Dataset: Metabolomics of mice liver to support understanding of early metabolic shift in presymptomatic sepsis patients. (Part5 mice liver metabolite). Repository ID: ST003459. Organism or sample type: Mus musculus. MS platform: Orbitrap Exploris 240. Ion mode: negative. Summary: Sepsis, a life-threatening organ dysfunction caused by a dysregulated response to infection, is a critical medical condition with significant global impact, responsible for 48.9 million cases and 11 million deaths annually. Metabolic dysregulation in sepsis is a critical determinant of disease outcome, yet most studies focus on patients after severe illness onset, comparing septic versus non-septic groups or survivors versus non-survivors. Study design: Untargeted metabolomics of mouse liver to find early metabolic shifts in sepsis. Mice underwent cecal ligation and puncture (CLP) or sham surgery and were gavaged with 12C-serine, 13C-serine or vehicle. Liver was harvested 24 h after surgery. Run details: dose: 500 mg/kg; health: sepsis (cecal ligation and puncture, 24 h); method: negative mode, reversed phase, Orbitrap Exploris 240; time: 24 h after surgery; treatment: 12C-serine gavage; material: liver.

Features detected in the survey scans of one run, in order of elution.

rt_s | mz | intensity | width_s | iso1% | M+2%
468 | 102.933 | 6.9e4 | 11 | - | -
468 | 211.134 | 4.5e4 | 5 | - | -
468 | 477.778 | 3.6e4 | 15 | - | -
468 | 489.825 | 3.5e4 | 21 | - | -
468 | 327.906 | 3.4e4 | 26 | - | -
468 | 539.825 | 4.5e4 | 20 | - | -
468 | 520.911 | 4.3e4 | 15 | - | -
468 | 386.860 | 4.1e4 | 44 | - | -
468 | 678.797 | 3.4e4 | 16 | - | -
468 | 403.850 | 3.0e4 | 9 | - | -
468 | 339.163 | 3.0e4 | 5 | - | -
469 | 427.989 | 1.5e5 | 3 | - | -
469 | 363.924 | 1.4e5 | 3 | - | -
469 | 371.958 | 1.3e5 | 3 | - | -
469 | 355.029 | 1.3e5 | 3 | - | -
469 | 370.003 | 1.3e5 | 3 | - | -
469 | 766.694 | 3.2e4 | 7 | - | -
470 | 447.980 | 9.1e4 | 3 | - | -
470 | 239.060 | 6.3e4 | 3 | - | -
470 | 478.777 | 6.1e4 | 41 | - | -
470 | 530.793 | 4.8e4 | 7 | - | -
470 | 297.925 | 3.4e4 | 16 | - | -
470 | 309.173 | 3.4e4 | 20 | - | -
470 | 112.989 | 3.0e4 | 17 | - | -
470 | 384.935 | 6.9e4 | 44 | - | -
470 | 411.881 | 6.6e4 | 78 | - | -
470 | 515.823 | 3.7e4 | 7 | - | -
470 | 343.893 | 3.4e4 | 28 | - | -
471 | 229.145 | 1.2e5 | 3 | - | -
471 | 604.792 | 4.0e4 | 12 | - | -
471 | 690.750 | 3.9e4 | 27 | - | -
471 | 204.897 | 3.7e4 | 29 | - | -
471 | 609.812 | 3.2e4 | 7 | - | -
471 | 687.755 | 3.0e4 | 14 | - | -
472 | 396.891 | 8.8e4 | 78 | - | -
472 | 688.753 | 6.6e4 | 80 | - | -
472 | 471.838 | 6.0e4 | 22 | - | -
472 | 747.692 | 4.5e4 | 74 | - | -
472 | 270.971 | 3.0e4 | 11 | - | -
472 | 488.808 | 3.6e4 | 17 | - | -
472 | 231.871 | 3.4e4 | 22 | - | -
472 | 756.741 | 3.0e4 | 26 | - | -
473 | 223.901 | 7.2e4 | 6 | - | -
473 | 622.761 | 5.8e4 | 34 | - | -
473 | 544.818 | 4.1e4 | 32 | - | -
473 | 690.693 | 4.0e4 | 13 | - | -
473 | 348.839 | 3.5e4 | 7 | - | -
473 | 417.849 | 3.3e4 | 19 | - | -
473 | 778.711 | 2.9e4 | 12 | - | -
474 | 316.948 | 1.2e5 | 82 | - | -
474 | 219.951 | 8.4e4 | 15 | - | -
474 | 315.182 | 8.1e4 | 3 | - | -
474 | 610.810 | 5.8e4 | 22 | - | -
474 | 324.835 | 4.9e4 | 65 | - | -
474 | 295.882 | 3.6e4 | 7 | - | -
474 | 302.874 | 3.1e4 | 8 | - | -
474 | 174.926 | 3.0e4 | 7 | - | -
474 | 860.678 | 2.9e4 | 12 | - | -
474 | 488.238 | 1.7e5 | 3 | - | -
474 | 541.824 | 3.9e4 | 52 | - | -
474 | 493.819 | 3.2e4 | 20 | - | -
475 | 443.949 | 9.7e4 | 3 | - | -
475 | 341.179 | 4.7e4 | 4 | - | -
475 | 309.857 | 3.7e4 | 17 | - | -
475 | 624.754 | 3.7e4 | 35 | - | -
475 | 591.763 | 3.2e4 | 7 | - | -
475 | 666.841 | 3.1e4 | 14 | - | -
475 | 557.812 | 2.9e4 | 4 | - | -
476 | 200.859 | 4.0e4 | 11 | - | -
476 | 241.914 | 3.6e4 | 6 | - | -
476 | 209.919 | 3.6e4 | 14 | - | -
476 | 174.951 | 3.1e4 | 10 | - | -
476 | 165.844 | 3.1e4 | 3 | - | -
476 | 327.906 | 4.3e4 | 32 | - | -
476 | 256.921 | 3.7e4 | 12 | - | -
477 | 223.901 | 8.7e4 | 20 | - | -
477 | 283.856 | 3.1e4 | 5 | - | -
477 | 190.924 | 3.0e4 | 7 | - | -
478 | 608.810 | 1.3e5 | 80 | - | -
478 | 223.134 | 8.2e4 | 3 | - | -
478 | 407.169 | 7.1e4 | 3 | - | -
478 | 260.917 | 4.6e4 | 62 | - | -
478 | 83.931 | 3.4e4 | 4 | - | -
478 | 620.764 | 1.1e5 | 19 | 27 | -
478 | 239.067 | 1.1e5 | 5 | - | -
478 | 418.041 | 9.5e4 | 3 | - | -
478 | 275.906 | 7.6e4 | 61 | - | -
478 | 314.848 | 3.5e4 | 16 | - | -
478 | 318.872 | 3.5e4 | 7 | - | -
479 | 235.858 | 7.2e4 | 53 | - | -
479 | 189.858 | 5.9e4 | 36 | - | -
479 | 270.971 | 3.6e4 | 3 | - | -
479 | 538.826 | 3.3e4 | 28 | - | -
479 | 117.000 | 3.1e4 | 24 | - | -
479 | 306.908 | 3.0e4 | 16 | - | -
480 | 435.206 | 1.1e5 | 3 | - | -
480 | 338.874 | 1.1e5 | 3 | - | -
480 | 219.951 | 9.4e4 | 15 | - | -
480 | 515.823 | 8.9e4 | 3 | - | -
480 | 350.858 | 5.5e4 | 6 | - | -
480 | 489.825 | 4.2e4 | 55 | - | -
480 | 582.881 | 3.7e4 | 16 | - | -
480 | 390.872 | 3.5e4 | 30 | - | -
480 | 147.942 | 3.3e4 | 30 | - | -
480 | 312.172 | 3.0e4 | 30 | - | -
480 | 452.849 | 2.9e4 | 8 | - | -
481 | 195.139 | 9.1e4 | 3 | - | -
481 | 754.739 | 6.4e4 | 7 | - | -
481 | 214.051 | 6.1e4 | 3 | - | -
481 | 437.222 | 5.8e4 | 3 | - | -
481 | 669.750 | 4.0e4 | 26 | - | -
481 | 678.797 | 3.8e4 | 21 | - | -
481 | 187.098 | 3.5e4 | 11 | - | -
481 | 130.984 | 3.3e4 | 24 | - | -
481 | 477.778 | 3.1e4 | 9 | - | -
482 | 473.996 | 9.4e4 | 6 | - | -
482 | 102.934 | 7.0e4 | 10 | - | -
482 | 199.887 | 5.1e4 | 59 | - | -
482 | 325.907 | 4.4e4 | 65 | - | -
482 | 263.866 | 4.2e4 | 26 | - | -
482 | 330.827 | 3.4e4 | 10 | - | -
482 | 176.949 | 3.4e4 | 7 | - | -
482 | 494.815 | 3.0e4 | 10 | - | -
482 | 419.959 | 1.6e5 | 3 | - | -
482 | 328.827 | 1.3e5 | 77 | - | -
482 | 194.082 | 8.8e4 | 4 | - | -
482 | 616.767 | 5.0e4 | 12 | - | -
482 | 556.764 | 4.9e4 | 80 | - | -
482 | 598.780 | 3.5e4 | 34 | - | -
482 | 148.939 | 3.2e4 | 6 | - | -
482 | 611.717 | 3.1e4 | 17 | - | -
483 | 243.160 | 1.7e5 | 3 | - | -
483 | 184.890 | 3.2e4 | 12 | - | -
483 | 594.839 | 3.1e4 | 10 | - | -
484 | 240.855 | 3.3e4 | 7 | - | -
484 | 470.838 | 7.6e4 | 68 | - | -
484 | 353.849 | 5.9e4 | 60 | - | -
484 | 380.922 | 3.8e4 | 25 | - | -
484 | 576.862 | 3.8e4 | 66 | - | -
485 | 474.835 | 1.3e5 | 86 | - | -
485 | 487.993 | 5.4e4 | 3 | - | -
485 | 217.953 | 4.9e4 | 49 | - | -
485 | 766.695 | 3.4e4 | 11 | - | -
486 | 601.324 | 1.0e5 | 3 | - | -
486 | 284.878 | 3.7e4 | 18 | - | -
486 | 309.857 | 3.7e4 | 15 | - | -
486 | 131.944 | 3.2e4 | 5 | - | -
486 | 158.939 | 3.1e4 | 20 | - | -
486 | 114.949 | 3.0e4 | 4 | - | -
486 | 344.038 | 1.3e5 | 3 | - | -
486 | 382.012 | 1.3e5 | 2 | - | -
486 | 186.904 | 1.0e5 | 4 | - | -
486 | 346.054 | 8.5e4 | 3 | - | -
486 | 484.834 | 4.9e4 | 57 | - | -
486 | 507.876 | 3.9e4 | 72 | - | -
486 | 183.856 | 3.8e4 | 28 | - | -
486 | 330.899 | 3.1e4 | 5 | - | -
486 | 203.074 | 3.1e4 | 19 | - | -
486 | 271.874 | 3.0e4 | 9 | - | -
486 | 186.114 | 2.8e4 | 6 | - | -
487 | 227.165 | 1.3e5 | 3 | - | -
487 | 394.085 | 6.9e4 | 3 | - | -
487 | 342.854 | 4.0e4 | 56 | - | -
487 | 344.864 | 3.4e4 | 33 | - | -
487 | 778.711 | 3.2e4 | 11 | - | -
487 | 102.957 | 3.0e4 | 12 | - | -
487 | 221.842 | 3.0e4 | 32 | - | -
488 | 411.306 | 1.2e5 | 3 | - | -
488 | 589.762 | 7.5e4 | 49 | - | -
488 | 102.934 | 7.3e4 | 11 | - | -
488 | 407.879 | 3.5e4 | 15 | - | -
488 | 87.925 | 3.1e4 | 7 | - | -
488 | 214.880 | 2.9e4 | 8 | - | -
488 | 573.789 | 4.0e4 | 67 | - | -
488 | 172.909 | 3.7e4 | 13 | - | -
488 | 214.926 | 3.7e4 | 28 | - | -
488 | 398.887 | 3.3e4 | 65 | - | -
490 | 197.902 | 5.0e4 | 24 | - | -
490 | 163.978 | 5.2e4 | 55 | - | -
490 | 321.872 | 3.3e4 | 40 | - | -
490 | 306.860 | 2.9e4 | 4 | - | -
490 | 141.868 | 2.9e4 | 8 | - | -
491 | 452.923 | 4.8e4 | 53 | - | -
491 | 143.932 | 4.0e4 | 55 | - | -
491 | 237.873 | 4.8e4 | 52 | - | -
491 | 305.860 | 4.7e4 | 54 | - | -
491 | 611.717 | 4.1e4 | 14 | - | -
491 | 860.678 | 3.6e4 | 19 | - | -
491 | 672.780 | 3.6e4 | 30 | - | -
491 | 176.949 | 3.5e4 | 5 | - | -
491 | 483.792 | 3.5e4 | 20 | - | -
491 | 262.858 | 3.0e4 | 7 | - | -
492 | 207.931 | 5.7e4 | 26 | - | -
492 | 224.909 | 4.5e4 | 64 | - | -
492 | 295.138 | 4.5e4 | 7 | - | -
492 | 414.851 | 3.4e4 | 40 | - | -
493 | 524.849 | 1.1e5 | 61 | - | -
493 | 793.691 | 3.9e4 | 57 | - | -
493 | 320.834 | 3.2e4 | 13 | - | -
493 | 617.767 | 3.7e4 | 27 | - | -
493 | 495.791 | 3.3e4 | 6 | - | -
493 | 437.222 | 3.1e4 | 10 | - | -
493 | 181.907 | 2.9e4 | 5 | - | -
494 | 514.894 | 5.4e4 | 26 | - | -
494 | 318.798 | 4.4e4 | 16 | - | -
494 | 417.850 | 3.8e4 | 8 | - | -
494 | 174.865 | 3.1e4 | 12 | - | -
495 | 676.797 | 7.6e4 | 78 | - | -
495 | 586.818 | 5.3e4 | 50 | - | -
495 | 624.707 | 4.3e4 | 78 | - | -
495 | 266.896 | 3.6e4 | 26 | - | -
495 | 187.842 | 3.1e4 | 5 | - | -
495 | 223.901 | 8.7e4 | 11 | - | -
495 | 112.988 | 4.3e4 | 3 | - | -
495 | 556.817 | 3.7e4 | 51 | - | -
496 | 456.006 | 1.5e5 | 3 | - | -
496 | 525.989 | 1.2e5 | 3 | - | -
496 | 371.901 | 9.1e4 | 77 | - | -
496 | 183.856 | 7.0e4 | 3 | - | -
496 | 410.812 | 4.0e4 | 37 | - | -
496 | 223.951 | 3.7e4 | 30 | - | -
496 | 200.859 | 3.6e4 | 8 | - | -
496 | 83.931 | 3.5e4 | 4 | - | -
496 | 182.902 | 3.5e4 | 49 | - | -
496 | 165.894 | 2.9e4 | 9 | - | -
497 | 269.877 | 5.2e4 | 24 | - | -
497 | 187.098 | 4.1e4 | 5 | - | -
497 | 256.868 | 4.0e4 | 53 | - | -
497 | 744.784 | 3.8e4 | 71 | - | -
497 | 171.947 | 3.8e4 | 23 | - | -
497 | 426.829 | 3.7e4 | 60 | - | -
497 | 582.881 | 3.6e4 | 34 | - | -
497 | 305.910 | 3.2e4 | 18 | - | -
497 | 542.822 | 8.9e4 | 82 | - | -
497 | 406.847 | 6.4e4 | 76 | - | -
497 | 474.781 | 4.2e4 | 74 | - | -
497 | 517.780 | 3.7e4 | 57 | - | -
497 | 130.984 | 3.3e4 | 8 | - | -
497 | 75.009 | 3.1e4 | 19 | - | -
497 | 159.008 | 2.9e4 | 6 | - | -
498 | 242.944 | 1.7e5 | 68 | - | -
498 | 250.884 | 6.0e4 | 44 | - | -
498 | 278.890 | 4.4e4 | 40 | - | -
498 | 271.874 | 3.1e4 | 5 | - | -
499 | 792.690 | 1.0e5 | 62 | - | -
499 | 476.831 | 5.3e4 | 54 | - | -
499 | 508.875 | 4.8e4 | 67 | - | -
499 | 222.901 | 4.4e4 | 57 | - | -
499 | 187.889 | 3.3e4 | 13 | - | -
499 | 679.704 | 3.1e4 | 6 | - | -
499 | 223.901 | 9.1e4 | 7 | - | -
499 | 216.864 | 7.4e4 | 44 | - | -
499 | 206.855 | 5.9e4 | 38 | - | -
499 | 294.880 | 4.5e4 | 53 | - | -
499 | 608.735 | 3.1e4 | 20 | - | -
499 | 261.901 | 3.1e4 | 9 | - | -
499 | 314.848 | 2.9e4 | 9 | - | -
500 | 384.861 | 7.7e4 | 92 | - | -
500 | 530.867 | 7.0e4 | 52 | - | -
500 | 622.707 | 5.9e4 | 79 | - | -
500 | 210.867 | 5.8e4 | 62 | - | -
500 | 238.858 | 4.2e4 | 51 | - | -
500 | 348.839 | 3.7e4 | 27 | - | -
500 | 673.742 | 3.0e4 | 13 | - | -
501 | 388.874 | 1.5e5 | 51 | - | -
501 | 229.874 | 9.6e4 | 65 | - | -
501 | 245.887 | 8.0e4 | 56 | - | -
501 | 406.862 | 3.9e4 | 47 | - | -
501 | 124.891 | 3.8e4 | 14 | - | -
501 | 557.812 | 3.3e4 | 4 | - | -
501 | 184.890 | 3.1e4 | 14 | - | -
501 | 141.868 | 3.0e4 | 5 | - | -
501 | 136.902 | 5.8e4 | 62 | - | -
501 | 178.911 | 5.2e4 | 32 | - | -
501 | 190.888 | 4.8e4 | 59 | - | -
501 | 231.871 | 4.7e4 | 41 | - | -
501 | 299.824 | 3.1e4 | 5 | - | -
501 | 539.825 | 3.1e4 | 18 | - | -
502 | 204.018 | 5.6e4 | 35 | - | -
502 | 209.919 | 4.1e4 | 8 | - | -
502 | 357.922 | 3.4e4 | 26 | - | -
502 | 598.780 | 3.3e4 | 13 | - | -
502 | 276.896 | 3.0e4 | 5 | - | -
503 | 393.894 | 4.7e4 | 49 | - | -
503 | 226.900 | 8.4e4 | 49 | - | -
503 | 102.934 | 7.4e4 | 10 | - | -
503 | 87.925 | 4.5e4 | 30 | - | -
503 | 519.778 | 3.3e4 | 17 | - | -
503 | 312.172 | 3.3e4 | 9 | - | -
503 | 667.704 | 3.3e4 | 7 | - | -
503 | 790.696 | 3.1e4 | 7 | - | -
503 | 579.813 | 2.8e4 | 10 | - | -
504 | 439.889 | 6.1e4 | 57 | - | -
504 | 437.222 | 5.3e4 | 3 | - | -
504 | 147.942 | 3.6e4 | 22 | - | -
504 | 162.933 | 3.0e4 | 15 | - | -
504 | 187.873 | 3.0e4 | 9 | - | -
505 | 185.845 | 1.3e5 | 60 | - | -
505 | 176.909 | 8.1e4 | 54 | - | -
505 | 175.962 | 5.3e4 | 61 | - | -
505 | 358.841 | 3.9e4 | 71 | - | -
505 | 666.842 | 3.8e4 | 11 | - | -
505 | 518.832 | 3.0e4 | 7 | - | -
505 | 328.213 | 1.7e5 | 3 | - | -
505 | 104.929 | 4.9e4 | 50 | - | -
505 | 738.768 | 4.3e4 | 60 | - | -
505 | 251.938 | 4.1e4 | 54 | - | -
505 | 343.893 | 3.8e4 | 36 | - | -
505 | 488.779 | 3.2e4 | 5 | - | -
505 | 114.949 | 2.9e4 | 12 | - | -
506 | 223.901 | 1.0e5 | 9 | - | -
506 | 464.803 | 4.3e4 | 72 | - | -
506 | 474.193 | 3.8e4 | 57 | - | -
506 | 186.934 | 3.0e4 | 3 | - | -
507 | 362.941 | 5.7e4 | 72 | - | -
507 | 159.009 | 5.3e4 | 4 | - | -
507 | 172.909 | 4.8e4 | 28 | - | -
507 | 283.856 | 4.0e4 | 41 | - | -
507 | 178.904 | 4.0e4 | 41 | - | -
507 | 538.826 | 3.4e4 | 25 | - | -
507 | 235.918 | 3.0e4 | 8 | - | -
507 | 310.931 | 1.0e5 | 49 | - | -
507 | 271.893 | 9.0e4 | 52 | - | -
507 | 220.896 | 8.8e4 | 61 | - | -
507 | 102.933 | 8.2e4 | 3 | - | -
507 | 592.837 | 7.1e4 | 59 | - | -
507 | 446.161 | 6.0e4 | 26 | - | -
507 | 212.921 | 5.0e4 | 20 | - | -
507 | 486.787 | 4.6e4 | 66 | - | -
507 | 174.926 | 4.5e4 | 24 | - | -
507 | 147.939 | 4.2e4 | 53 | - | -
507 | 436.132 | 4.1e4 | 55 | - | -
507 | 188.888 | 3.8e4 | 14 | - | -
507 | 320.833 | 3.3e4 | 4 | - | -
508 | 299.234 | 9.3e4 | 3 | - | -
508 | 191.860 | 5.3e4 | 24 | - | -
508 | 604.792 | 4.4e4 | 46 | - | -
508 | 480.793 | 2.8e4 | 11 | - | -
508 | 203.074 | 2.8e4 | 11 | - | -
509 | 305.870 | 3.5e4 | 56 | - | -
509 | 756.740 | 3.3e4 | 3 | - | -
509 | 122.894 | 1.0e5 | 55 | - | -
509 | 387.287 | 7.6e4 | 3 | - | -
509 | 597.790 | 4.4e4 | 5 | - | -
509 | 227.901 | 3.9e4 | 63 | - | -
509 | 657.717 | 3.8e4 | 5 | - | -
509 | 121.923 | 3.7e4 | 11 | - | -
509 | 598.779 | 3.1e4 | 6 | - | -
510 | 350.125 | 1.5e5 | 3 | - | -
510 | 129.867 | 1.5e5 | 56 | - | -
510 | 214.867 | 1.2e5 | 55 | - | -
510 | 233.861 | 9.0e4 | 53 | - | -
510 | 209.923 | 7.4e4 | 27 | - | -
510 | 193.857 | 5.8e4 | 51 | - | -
510 | 141.913 | 4.7e4 | 55 | - | -
510 | 479.066 | 4.5e4 | 3 | - | -
510 | 266.896 | 3.9e4 | 18 | - | -
510 | 524.775 | 3.8e4 | 69 | - | -
510 | 271.874 | 3.8e4 | 22 | - | -
510 | 162.934 | 3.6e4 | 5 | - | -
511 | 159.897 | 1.2e5 | 57 | - | -
511 | 517.968 | 1.2e5 | 3 | - | -
511 | 515.823 | 1.0e5 | 6 | - | -
511 | 123.878 | 1.0e5 | 43 | - | -
511 | 213.873 | 9.9e4 | 42 | - | -
511 | 209.834 | 9.6e4 | 43 | - | -
511 | 401.123 | 9.5e4 | 3 | - | -
511 | 163.897 | 8.7e4 | 34 | - | -
511 | 302.912 | 6.0e4 | 48 | - | -
511 | 184.856 | 5.1e4 | 43 | - | -
511 | 127.942 | 4.8e4 | 13 | - | -
511 | 242.887 | 7.9e4 | 55 | - | -
511 | 219.845 | 5.6e4 | 47 | - | -
511 | 262.858 | 5.2e4 | 6 | - | -
511 | 324.908 | 4.2e4 | 54 | - | -
511 | 520.911 | 3.1e4 | 13 | - | -
511 | 690.750 | 2.9e4 | 6 | - | -
512 | 339.807 | 6.0e4 | 48 | - | -
512 | 141.868 | 3.0e4 | 7 | - | -
513 | 473.836 | 9.5e4 | 75 | - | -
513 | 297.827 | 7.5e4 | 51 | - | -
513 | 443.083 | 5.4e4 | 8 | - | -
513 | 204.897 | 4.3e4 | 4 | - | -
513 | 519.778 | 3.9e4 | 17 | - | -
513 | 136.984 | 3.6e4 | 60 | - | -
513 | 161.850 | 1.2e5 | 51 | - | -
513 | 316.875 | 8.0e4 | 114 | - | -
513 | 511.071 | 6.5e4 | 6 | - | -
513 | 433.128 | 6.0e4 | 8 | - | -
513 | 309.153 | 4.0e4 | 11 | - | -
513 | 256.921 | 4.0e4 | 34 | - | -
513 | 579.058 | 3.7e4 | 3 | - | -
513 | 187.889 | 3.4e4 | 15 | - | -
513 | 214.926 | 3.2e4 | 17 | - | -
513 | 119.033 | 3.2e4 | 41 | - | -
514 | 365.140 | 1.6e5 | 7 | - | -
514 | 382.131 | 7.7e4 | 4 | - | -
514 | 180.906 | 7.4e4 | 44 | - | -
514 | 402.867 | 5.2e4 | 42 | - | -
514 | 647.046 | 5.1e4 | 7 | - | -
